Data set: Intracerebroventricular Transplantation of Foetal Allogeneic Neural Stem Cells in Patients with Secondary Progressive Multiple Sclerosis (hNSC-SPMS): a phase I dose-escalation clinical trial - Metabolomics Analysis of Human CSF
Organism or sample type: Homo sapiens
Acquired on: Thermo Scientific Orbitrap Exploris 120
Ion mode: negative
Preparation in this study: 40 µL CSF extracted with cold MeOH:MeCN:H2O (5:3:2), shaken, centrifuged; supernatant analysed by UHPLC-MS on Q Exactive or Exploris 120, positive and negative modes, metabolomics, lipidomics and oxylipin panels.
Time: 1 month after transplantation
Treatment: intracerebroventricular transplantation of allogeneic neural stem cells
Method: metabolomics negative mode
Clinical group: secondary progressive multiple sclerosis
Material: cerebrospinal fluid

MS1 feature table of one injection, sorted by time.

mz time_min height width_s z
159.9425 3.64 1.2e5 1 -
672.1184 3.65 4.9e5 2 -
857.0932 3.65 4.0e5 2 1
160.8681 3.65 2.1e5 5 -
99.9257 3.65 2.0e5 14 -
859.0907 3.65 4.7e5 2 -
732.1183 3.65 3.6e5 2 -
710.0918 3.65 3.1e5 1 -
733.1173 3.65 2.8e5 2 -
731.0664 3.65 2.0e5 2 -
74.9908 3.66 5.6e5 3 -
761.1497 3.66 5.2e5 2 1
443.2421 3.66 4.8e5 4 -
821.1167 3.66 4.0e5 2 1
173.0251 3.66 3.2e5 3 -
317.0723 3.66 2.5e5 4 -
150.0091 3.66 1.4e6 3 -
824.1454 3.66 1.2e6 2 1
298.0463 3.66 1.1e6 3 1
467.2866 3.66 8.6e5 3 1
243.0533 3.66 8.4e5 3 -
373.0452 3.66 7.6e5 4 1
510.3650 3.66 6.5e5 4 -
879.0855 3.66 5.5e5 2 -
447.0638 3.66 5.4e5 3 -
881.0841 3.66 5.2e5 1 1
677.5496 3.66 4.4e5 3 1
731.1205 3.66 3.7e5 2 -
753.1030 3.66 3.4e5 2 -
389.0763 3.66 3.2e5 1 -
465.1102 3.66 2.3e5 4 -
847.2024 3.66 2.0e5 3 -
142.0203 3.66 1.7e5 3 -
446.0847 3.66 1.3e5 2 -
160.9373 3.66 1.3e5 7 -
299.0988 3.67 1.1e6 4 -
579.1612 3.67 1.1e6 3 1
125.8991 3.67 6.3e5 7 -
321.0627 3.67 6.0e5 3 -
521.0827 3.67 5.9e5 2 1
880.0852 3.67 5.1e5 2 -
419.1513 3.67 5.0e5 3 -
92.0216 3.67 4.5e5 1 -
126.9050 3.67 4.4e5 5 -
226.0616 3.67 4.4e5 3 -
299.0809 3.67 3.5e5 5 -
653.4591 3.67 2.9e5 3 -
611.3834 3.67 2.0e5 3 -
241.0392 3.67 6.8e5 2 -
800.1966 3.67 5.0e5 2 -
115.0037 3.67 4.8e5 2 -
801.1966 3.67 4.4e5 1 1
702.5969 3.67 3.5e5 3 -
74.9900 3.67 3.0e5 3 -
576.1612 3.67 2.6e5 3 -
930.1332 3.67 2.5e5 4 1
285.0831 3.67 2.4e5 2 -
93.0013 3.67 2.2e5 3 -
169.0345 3.67 2.0e5 4 -
71.0138 3.67 1.9e5 4 -
537.1494 3.67 1.7e5 2 -
511.3585 3.68 7.0e5 6 -
894.1563 3.68 5.1e5 8 1
247.0438 3.68 3.9e5 3 -
227.0219 3.68 3.2e5 3 -
421.1483 3.68 2.5e5 3 -
783.0915 3.68 2.0e5 3 -
151.0064 3.68 1.2e6 3 -
277.0514 3.68 6.2e5 5 -
299.0264 3.68 6.1e5 4 -
846.2035 3.68 2.7e5 3 -
316.0795 3.68 2.4e5 4 -
929.1322 3.68 2.4e5 5 -
136.8630 3.68 2.1e5 1 -
242.0670 3.68 1.9e5 3 -
275.0543 3.68 1.3e6 5 -
159.9393 3.68 6.7e5 11 -
167.0455 3.68 5.5e5 2 -
92.0216 3.68 3.3e5 1 -
156.9447 3.68 2.4e5 15 -
276.0539 3.68 2.0e5 3 -
523.0801 3.68 1.3e5 6 -
114.9362 3.69 8.3e5 9 -
136.8917 3.69 7.1e5 15 -
211.0464 3.69 1.5e5 4 -
747.1156 3.69 1.5e5 3 -
221.0669 3.69 1.2e5 2 -
99.9257 3.69 2.8e5 7 -
253.0754 3.70 1.5e5 3 -
932.1311 3.70 1.4e5 2 -
82.9541 3.70 1.7e5 6 -
641.1070 3.70 9.6e4 2 -
505.0512 3.71 1.2e6 2 1
677.1043 3.71 1.6e5 2 -
394.2809 3.71 1.0e5 4 -
897.1531 3.71 9.5e4 5 -
748.1477 3.71 1.2e6 2 1
523.0620 3.71 3.7e5 2 1
745.1175 3.71 3.2e5 4 -
803.0870 3.72 1.2e6 2 1
